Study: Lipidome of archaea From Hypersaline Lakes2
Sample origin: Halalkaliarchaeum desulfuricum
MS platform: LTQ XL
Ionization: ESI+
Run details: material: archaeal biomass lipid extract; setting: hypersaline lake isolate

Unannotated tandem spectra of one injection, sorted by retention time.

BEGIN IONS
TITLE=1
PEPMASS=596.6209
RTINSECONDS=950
327.301 4
577.461 36
578.677 17
579.579 100
580.555 37
END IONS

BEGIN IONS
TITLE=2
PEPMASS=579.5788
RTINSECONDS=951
133.121 38
177.213 24
221.157 19
239.253 6
265.283 12
283.346 4
309.252 11
327.280 100
328.324 14
339.321 8
341.346 30
342.413 6
383.247 7
384.314 4
385.312 50
386.414 10
535.630 13
536.661 4
560.888 5
END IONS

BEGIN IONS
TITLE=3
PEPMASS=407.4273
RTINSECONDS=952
360.401 100
405.303 8
END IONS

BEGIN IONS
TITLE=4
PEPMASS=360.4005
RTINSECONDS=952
191.414 100
332.535 21
343.239 20
345.354 80
END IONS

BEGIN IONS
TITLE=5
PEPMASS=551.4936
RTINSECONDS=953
133.143 35
177.191 27
221.078 19
265.202 12
309.319 10
313.242 31
314.372 8
327.317 100
328.346 8
357.218 66
358.279 15
463.436 19
464.518 5
507.525 15
508.431 4
END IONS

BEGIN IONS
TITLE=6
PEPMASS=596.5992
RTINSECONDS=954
368.443 4
397.473 17
398.484 12
577.528 48
578.738 28
579.554 100
580.504 41
END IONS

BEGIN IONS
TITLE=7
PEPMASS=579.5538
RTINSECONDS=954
133.113 33
177.209 32
221.203 20
239.122 5
265.159 9
283.276 5
309.329 11
327.383 100
328.306 13
339.343 8
341.372 22
383.268 12
385.171 49
489.475 7
491.548 20
492.516 4
533.502 5
535.487 12
END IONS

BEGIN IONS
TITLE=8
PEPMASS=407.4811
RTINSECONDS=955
360.413 100
405.277 7
END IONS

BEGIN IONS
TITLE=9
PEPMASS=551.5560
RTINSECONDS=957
133.156 38
177.200 29
221.260 24
265.297 11
269.237 11
283.298 5
309.306 11
313.268 37
314.391 7
327.318 100
328.349 16
357.304 71
358.372 9
463.390 32
507.481 15
508.525 4
END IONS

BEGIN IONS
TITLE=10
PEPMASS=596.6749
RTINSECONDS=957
368.437 5
397.391 14
398.467 12
577.431 46
578.515 17
579.512 100
580.579 32
END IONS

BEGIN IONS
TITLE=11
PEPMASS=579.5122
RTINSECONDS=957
133.117 39
221.242 18
239.235 8
265.186 11
283.338 5
309.247 13
327.235 100
328.289 10
341.276 25
383.316 13
384.360 4
385.364 34
386.417 8
489.373 6
491.464 14
492.369 6
534.875 4
535.612 10
END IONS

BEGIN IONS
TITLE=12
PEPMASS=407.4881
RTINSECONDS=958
360.372 100
361.402 25
405.293 4
END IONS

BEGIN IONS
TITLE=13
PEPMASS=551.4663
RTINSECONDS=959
177.160 26
221.235 19
239.081 5
265.242 11
309.308 12
313.310 31
314.380 5
327.250 100
328.341 12
357.278 63
358.443 16
463.464 29
464.502 9
507.459 15
508.499 4
533.424 4
END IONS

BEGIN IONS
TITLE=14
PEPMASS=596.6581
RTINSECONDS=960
327.295 4
397.394 14
398.409 13
576.811 4
577.533 47
578.617 25
579.475 100
580.483 33
END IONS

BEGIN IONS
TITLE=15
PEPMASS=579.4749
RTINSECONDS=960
133.133 36
178.230 4
221.206 21
239.187 5
265.192 12
283.223 8
297.300 11
309.190 14
327.334 100
328.299 17
339.397 11
341.263 25
342.360 6
383.345 19
385.263 53
386.227 11
489.515 5
491.483 14
533.573 7
535.549 5
END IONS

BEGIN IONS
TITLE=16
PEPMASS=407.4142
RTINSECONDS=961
360.421 100
361.418 21
END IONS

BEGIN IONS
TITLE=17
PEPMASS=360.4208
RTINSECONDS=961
123.215 100
END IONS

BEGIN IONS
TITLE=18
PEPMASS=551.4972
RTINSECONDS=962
133.145 44
177.206 33
221.266 24
265.293 8
269.300 12
309.272 18
313.291 41
314.268 6
327.239 100
328.241 16
356.676 6
357.308 60
358.302 16
463.400 30
464.485 4
507.506 16
508.525 5
END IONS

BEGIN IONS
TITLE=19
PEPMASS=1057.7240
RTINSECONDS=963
283.079 8
507.362 10
672.677 15
795.309 8
801.403 8
813.588 21
814.679 8
974.216 13
1012.064 10
1021.490 100
1022.689 25
1023.592 15
1030.275 13
1033.413 11
1037.946 31
1039.371 70
1040.576 63
1041.380 24
1042.865 11
1045.885 8
1054.871 31
1055.727 28
END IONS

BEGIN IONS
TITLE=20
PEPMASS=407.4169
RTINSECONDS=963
360.388 100
END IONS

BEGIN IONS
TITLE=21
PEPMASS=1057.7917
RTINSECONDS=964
259.232 11
406.445 12
813.735 19
814.807 36
937.065 19
953.057 11
987.343 10
996.380 11
1021.509 100
1022.694 55
1023.861 10
1026.804 11
1031.834 22
1034.679 19
1035.397 10
1036.655 14
1037.759 15
1038.784 31
1039.794 52
1040.784 63
1041.810 11
1055.702 44
END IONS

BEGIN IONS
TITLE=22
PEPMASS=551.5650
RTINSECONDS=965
133.063 39
177.192 28
221.185 19
265.256 10
269.237 11
283.316 6
309.380 7
313.278 32
314.333 7
327.296 100
328.368 14
357.270 55
358.314 10
463.478 26
464.552 7
507.476 15
508.582 5
532.708 5
END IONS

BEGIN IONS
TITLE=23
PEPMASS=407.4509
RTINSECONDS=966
360.401 100
END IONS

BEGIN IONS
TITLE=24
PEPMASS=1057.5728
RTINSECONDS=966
671.318 12
672.757 18
707.763 15
797.662 11
813.979 12
814.867 35
927.452 18
929.717 11
988.900 18
1010.183 15
1011.796 12
1020.767 22
1021.659 75
1022.535 35
1023.498 24
1037.428 57
1038.571 30
1039.853 64
1040.784 95
1042.070 42
1054.913 36
1055.889 100
END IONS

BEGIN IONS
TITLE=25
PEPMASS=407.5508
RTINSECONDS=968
360.386 100
361.440 26
END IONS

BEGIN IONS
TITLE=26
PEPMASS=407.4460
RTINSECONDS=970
360.438 100
361.443 23
END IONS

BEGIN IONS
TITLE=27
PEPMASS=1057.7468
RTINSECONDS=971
350.405 9
393.319 10
590.302 8
663.496 8
813.168 7
813.809 26
814.723 11
995.852 9
1007.055 12
1009.379 11
1011.064 6
1021.384 41
1022.663 18
1033.997 21
1037.617 8
1038.832 15
1039.772 38
1040.627 100
1041.411 8
1042.048 13
1054.648 7
1055.670 46
END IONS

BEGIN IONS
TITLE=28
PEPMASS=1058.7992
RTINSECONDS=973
406.434 5
1021.970 5
1039.819 11
1040.740 100
1041.831 11
1056.914 7
END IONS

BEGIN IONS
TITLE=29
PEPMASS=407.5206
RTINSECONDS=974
360.320 100
END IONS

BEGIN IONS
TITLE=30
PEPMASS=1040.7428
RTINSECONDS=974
225.196 34
261.229 45
297.194 7
404.212 21
444.289 14
742.464 100
743.487 19
780.605 44
781.698 8
797.752 4
893.567 50
894.635 9
1022.797 24
1023.816 8
END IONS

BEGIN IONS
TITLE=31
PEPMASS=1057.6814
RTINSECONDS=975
406.476 9
513.394 6
645.047 7
673.045 9
673.737 12
688.214 8
813.673 23
814.808 7
829.268 8
996.115 8
1011.257 7
1021.660 14
1022.581 18
1023.645 7
1027.602 13
1030.368 13
1036.974 29
1037.840 12
1038.810 41
1039.718 36
1040.792 100
1055.435 51
END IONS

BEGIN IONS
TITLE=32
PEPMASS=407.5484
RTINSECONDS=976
361.419 100
362.371 17
405.372 9
END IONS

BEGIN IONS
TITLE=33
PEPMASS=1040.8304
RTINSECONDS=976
225.157 36
261.142 51
262.149 5
297.333 9
372.258 4
386.195 4
404.292 27
444.291 12
742.535 100
743.598 24
780.609 42
781.738 17
893.589 46
894.689 18
1022.815 21
1023.842 11
END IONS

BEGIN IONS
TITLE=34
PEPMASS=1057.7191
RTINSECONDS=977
406.455 10
672.698 13
673.557 16
812.389 15
813.719 22
814.802 20
908.166 10
995.607 13
1015.695 9
1021.374 32
1022.373 17
1023.034 10
1032.224 11
1034.742 11
1036.938 11
1038.728 31
1039.538 27
1040.683 100
1041.826 9
1043.866 9
1054.941 15
1055.844 65
END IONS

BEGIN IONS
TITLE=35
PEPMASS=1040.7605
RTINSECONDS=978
225.053 32
261.303 45
297.187 6
404.156 24
444.256 13
742.466 100
743.530 22
780.578 51
781.640 13
797.738 5
893.584 50
894.698 12
1022.861 20
1023.909 8
END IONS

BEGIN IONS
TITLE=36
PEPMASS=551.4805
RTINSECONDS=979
133.141 42
177.192 29
221.193 23
225.194 4
265.302 13
269.311 13
270.283 4
283.275 7
309.337 13
313.267 37
314.240 5
327.203 100
328.207 17
357.274 63
358.392 11
419.488 5
463.417 21
464.439 5
507.427 19
508.552 5
533.361 6
END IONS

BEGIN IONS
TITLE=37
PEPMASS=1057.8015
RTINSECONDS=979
368.400 5
406.489 6
524.422 5
649.857 6
674.829 6
721.423 5
739.980 7
801.478 5
813.697 11
814.679 19
965.072 6
985.044 6
994.904 9
998.048 5
1021.574 15
1022.748 8
1023.821 5
1038.008 9
1038.791 27
1039.615 21
1040.669 100
1055.702 42
END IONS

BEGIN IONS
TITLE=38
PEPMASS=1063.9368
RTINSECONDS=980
915.977 4
1044.943 14
1045.876 5
1062.359 66
1063.925 100
END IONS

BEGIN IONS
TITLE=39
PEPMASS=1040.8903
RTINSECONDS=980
225.163 35
261.225 48
262.273 4
297.199 6
404.249 21
444.218 13
742.497 100
743.576 28
780.115 7
780.721 46
781.611 15
797.693 5
893.528 46
894.582 14
1022.810 27
1023.698 15
1039.166 5
END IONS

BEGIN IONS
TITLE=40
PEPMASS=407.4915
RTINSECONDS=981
360.384 100
361.404 25
END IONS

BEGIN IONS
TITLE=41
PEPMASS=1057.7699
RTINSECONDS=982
368.405 14
406.296 8
672.583 13
674.648 12
781.822 10
801.480 14
813.692 33
814.688 30
985.194 10
987.116 11
987.976 11
1011.260 14
1020.601 10
1021.705 24
1022.873 9
1038.040 22
1039.004 19
1039.893 43
1040.733 100
1041.404 27
1054.951 14
1055.801 31
END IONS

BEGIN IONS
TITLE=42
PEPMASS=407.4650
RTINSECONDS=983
360.445 100
END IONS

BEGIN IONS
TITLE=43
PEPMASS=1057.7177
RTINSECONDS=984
673.061 14
700.270 9
721.587 8
802.557 10
813.583 12
814.777 21
933.480 14
964.289 12
971.952 10
995.908 10
1020.540 17
1021.640 8
1023.928 22
1024.629 8
1032.572 13
1037.239 12
1038.534 93
1039.724 26
1040.716 100
1041.939 8
1055.177 55
1056.020 75
END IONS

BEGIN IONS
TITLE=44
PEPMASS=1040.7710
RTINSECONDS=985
225.107 29
261.174 44
297.230 7
404.291 26
444.198 13
742.500 100
743.578 24
780.644 45
781.691 12
893.635 48
894.673 10
1021.975 6
1022.914 28
1023.842 9
END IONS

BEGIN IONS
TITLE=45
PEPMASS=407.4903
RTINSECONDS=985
360.349 100
END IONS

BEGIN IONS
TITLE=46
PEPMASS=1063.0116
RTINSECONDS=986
782.743 8
802.791 5
803.874 6
887.963 9
888.941 8
915.913 15
916.861 8
934.001 11
934.913 10
1043.002 10
1043.717 9
1044.886 64
1045.890 27
1046.925 18
1060.932 100
END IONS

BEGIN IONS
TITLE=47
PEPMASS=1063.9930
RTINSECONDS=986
802.643 5
915.883 11
1045.042 29
1046.165 13
1062.142 100
END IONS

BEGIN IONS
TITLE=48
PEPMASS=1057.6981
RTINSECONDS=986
672.532 18
673.668 9
760.568 10
813.704 50
814.547 26
815.810 11
928.539 12
983.951 11
1009.230 9
1020.909 12
1021.741 38
1022.671 10
1029.937 12
1032.570 9
1033.494 23
1036.792 12
1037.784 22
1038.865 43
1039.841 67
1040.812 100
1054.997 42
1055.865 71
END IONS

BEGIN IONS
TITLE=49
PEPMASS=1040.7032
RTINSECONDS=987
225.149 31
261.229 47
297.233 6
386.360 5
404.201 26
426.376 4
444.321 13
742.476 100
743.537 15
780.544 49
781.622 12
893.690 36
894.636 9
1022.890 25
1023.948 9
END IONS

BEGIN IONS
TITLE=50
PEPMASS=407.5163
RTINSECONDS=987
360.426 100
361.399 27
END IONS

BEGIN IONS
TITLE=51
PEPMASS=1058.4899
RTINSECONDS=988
782.509 7
1022.588 6
1039.192 10
1040.199 25
1040.820 100
1041.854 6
1055.654 17
1056.775 8
END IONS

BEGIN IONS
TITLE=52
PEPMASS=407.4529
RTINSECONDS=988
360.396 100
361.337 27
END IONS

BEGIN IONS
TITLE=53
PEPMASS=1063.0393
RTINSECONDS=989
394.205 4
802.618 4
887.749 6
888.919 5
915.903 13
916.972 6
917.960 5
933.818 10
935.014 5
1042.829 11
1043.845 6
1044.929 43
1045.999 28
1047.004 14
1060.889 100
END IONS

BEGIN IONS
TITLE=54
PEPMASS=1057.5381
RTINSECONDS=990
284.798 11
672.696 21
760.499 10
761.808 25
801.410 9
813.824 29
814.877 39
965.181 10
977.278 10
997.221 10
998.164 15
1006.384 9
1020.656 25
1021.773 17
1031.900 14
1036.713 11
1037.633 24
1038.677 100
1039.651 58
1040.723 66
1054.795 81
1055.632 82
END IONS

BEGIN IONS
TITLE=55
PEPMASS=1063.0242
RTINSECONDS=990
783.661 5
802.773 6
887.868 8
888.929 7
915.878 12
917.071 5
933.945 8
934.972 4
1043.540 12
1044.909 42
1046.061 22
1047.094 7
1060.920 100
END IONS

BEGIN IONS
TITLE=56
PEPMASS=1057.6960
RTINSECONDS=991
283.287 6
584.574 7
672.427 7
673.372 7
711.152 7
760.147 8
761.051 9
781.474 7
813.694 17
814.765 15
823.202 7
827.687 9
1010.407 11
1019.855 9
1021.091 8
1031.933 7
1037.546 20
1038.581 33
1039.506 57
1040.651 100
1054.793 19
1055.811 69
END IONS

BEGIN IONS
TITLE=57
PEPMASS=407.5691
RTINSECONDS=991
360.377 100
361.396 24
END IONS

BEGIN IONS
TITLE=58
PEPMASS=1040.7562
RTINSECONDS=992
225.138 35
261.243 46
297.166 5
404.304 28
444.245 13
742.514 100
743.565 24
760.508 9
761.634 4
779.910 4
780.669 36
781.713 11
797.583 5
893.521 37
894.612 14
1021.688 5
1022.782 23
1023.762 12
END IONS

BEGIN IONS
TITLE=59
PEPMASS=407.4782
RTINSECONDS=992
360.354 100
END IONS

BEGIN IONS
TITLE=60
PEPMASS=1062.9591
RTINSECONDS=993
782.689 7
888.022 5
915.750 10
916.883 5
933.973 8
1042.901 6
1043.837 9
1044.819 36
1045.896 23
1047.049 11
1060.989 100
END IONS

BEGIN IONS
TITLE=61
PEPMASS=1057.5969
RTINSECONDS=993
603.520 8
671.171 9
672.518 10
757.377 8
760.524 9
813.148 8
813.888 15
814.826 10
849.861 8
919.337 8
951.639 7
999.683 8
1016.615 7
1021.681 39
1026.071 7
1032.112 16
1037.708 29
1038.889 100
1039.833 65
1040.675 77
1054.719 39
1055.751 72
END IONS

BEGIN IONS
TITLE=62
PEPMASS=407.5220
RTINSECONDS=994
360.417 100
361.445 25
END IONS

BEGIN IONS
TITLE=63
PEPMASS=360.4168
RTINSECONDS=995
168.218 6
212.379 28
360.415 100
END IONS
